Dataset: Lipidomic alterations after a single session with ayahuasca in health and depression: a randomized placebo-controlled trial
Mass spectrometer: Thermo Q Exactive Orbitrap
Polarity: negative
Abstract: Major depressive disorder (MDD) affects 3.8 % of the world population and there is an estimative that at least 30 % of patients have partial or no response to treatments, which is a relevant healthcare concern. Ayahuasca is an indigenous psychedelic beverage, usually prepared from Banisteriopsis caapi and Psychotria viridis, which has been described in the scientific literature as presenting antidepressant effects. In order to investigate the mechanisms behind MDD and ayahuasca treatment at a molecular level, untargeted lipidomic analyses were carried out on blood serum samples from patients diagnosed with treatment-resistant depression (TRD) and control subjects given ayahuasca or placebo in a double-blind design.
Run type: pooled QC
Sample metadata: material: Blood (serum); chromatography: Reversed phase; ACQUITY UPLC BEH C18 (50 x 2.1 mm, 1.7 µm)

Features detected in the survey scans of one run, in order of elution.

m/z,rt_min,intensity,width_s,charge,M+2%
283.1552,8.20,1.1e5,5,-,-
857.5183,8.21,2.3e5,4,-,-
509.3507,8.21,1.9e5,4,-,-
403.1962,8.21,1.1e5,13,-,-
314.9159,8.21,1.1e5,8,-,-
403.2332,8.21,9.9e4,4,-,-
843.5919,8.22,2.7e5,44,-,-
101.0608,8.22,2.3e5,31,-,-
217.0136,8.22,2.2e5,4,-,-
445.2678,8.22,2.2e5,10,-,-
141.0613,8.22,1.6e5,29,-,-
215.1288,8.22,1.6e5,23,-,-
565.2681,8.22,1.6e5,12,-,-
157.0505,8.22,1.5e5,26,-,-
141.0090,8.22,1.3e5,20,-,-
437.0251,8.22,1.3e5,9,-,-
453.3942,8.22,1.2e5,7,-,-
475.2532,8.22,1.2e5,8,-,-
149.0094,8.22,1.2e5,10,-,-
333.1556,8.22,8.9e4,7,-,-
361.2240,8.22,8.4e4,7,-,-
366.2696,8.24,1.7e5,12,-,-
415.2333,8.24,1.7e5,24,-,-
159.9755,8.24,1.6e5,6,-,-
283.1915,8.24,1.3e5,10,-,-
284.0303,8.24,1.3e5,5,-,-
249.1497,8.24,1.0e5,5,-,-
267.2330,8.25,2.2e5,24,-,-
280.2363,8.25,2.1e5,28,-,-
597.2553,8.25,1.6e5,10,-,-
495.3174,8.25,1.4e5,12,-,-
345.1554,8.25,1.4e5,7,-,-
183.0331,8.25,1.4e5,23,-,-
257.1031,8.25,1.3e5,18,-,-
466.5827,8.25,1.2e5,12,-,-
466.2817,8.26,2.6e5,13,-,-
763.5874,8.26,2.5e5,23,-,-
641.2614,8.26,2.0e5,20,-,-
717.4617,8.26,1.8e5,6,-,-
116.9285,8.26,1.8e5,47,-,-
431.2277,8.26,1.7e5,20,-,-
393.2672,8.26,1.5e5,12,-,-
816.5756,8.26,1.4e5,24,-,-
200.1737,8.26,1.4e5,34,-,-
663.3181,8.26,1.4e5,9,-,-
663.5290,8.26,1.4e5,8,-,-
621.2985,8.26,1.3e5,6,-,-
731.4764,8.26,1.3e5,10,-,-
387.2744,8.26,1.3e5,7,-,-
471.2619,8.26,1.2e5,7,-,-
474.8535,8.26,1.2e5,6,-,-
291.0072,8.26,1.0e5,5,-,-
407.2940,8.27,1.1e5,6,-,-
421.2906,8.27,9.9e4,6,-,-
377.0034,8.28,1.6e5,12,-,-
595.2760,8.28,1.3e5,10,-,-
126.9871,8.28,1.2e5,17,-,-
197.9631,8.28,9.1e4,6,-,-
465.4304,8.30,4.5e5,34,1,-
227.1653,8.30,1.3e5,28,-,-
285.0263,8.30,1.3e5,10,-,-
241.1808,8.30,1.2e5,6,-,-
203.0292,8.30,1.2e5,28,-,-
396.9835,8.30,1.1e5,14,-,-
301.1297,8.30,9.9e4,5,-,-
182.9886,8.30,9.2e4,3,-,-
327.1803,8.31,2.1e5,22,-,-
141.0243,8.31,1.5e5,7,-,-
157.0505,8.31,1.2e5,6,-,-
165.0407,8.31,1.1e5,7,-,-
379.2518,8.32,2.9e5,15,-,-
302.9988,8.32,1.6e5,25,-,-
331.1397,8.32,1.6e5,39,-,-
327.1448,8.32,1.3e5,6,-,-
535.4718,8.32,1.2e5,5,-,-
271.1915,8.32,9.7e4,10,-,-
217.0135,8.33,2.8e5,9,-,-
243.1601,8.33,1.2e5,18,-,-
842.5914,8.34,4.7e5,36,-,-
257.1396,8.34,1.9e5,13,-,-
125.0971,8.34,1.5e5,10,-,-
621.2616,8.34,1.4e5,6,-,-
125.0431,8.34,1.2e5,6,-,-
312.8991,8.34,9.6e4,9,-,-
597.2177,8.36,2.5e5,42,-,-
418.9136,8.36,1.4e5,7,-,-
466.0351,8.36,1.4e5,6,-,-
364.8884,8.36,1.3e5,7,-,-
217.1080,8.36,1.2e5,8,-,-
625.2866,8.36,1.2e5,4,-,-
127.0400,8.36,9.2e4,5,-,-
341.1958,8.37,1.5e5,9,-,-
633.4938,8.37,1.4e5,9,-,-
227.1288,8.37,1.4e5,7,-,-
449.0988,8.37,1.4e5,9,-,-
203.0292,8.37,1.3e5,7,-,-
168.0301,8.37,1.1e5,9,-,-
459.2620,8.37,1.1e5,6,-,-
141.0118,8.38,3.1e5,26,-,-
357.1916,8.38,2.1e5,28,-,-
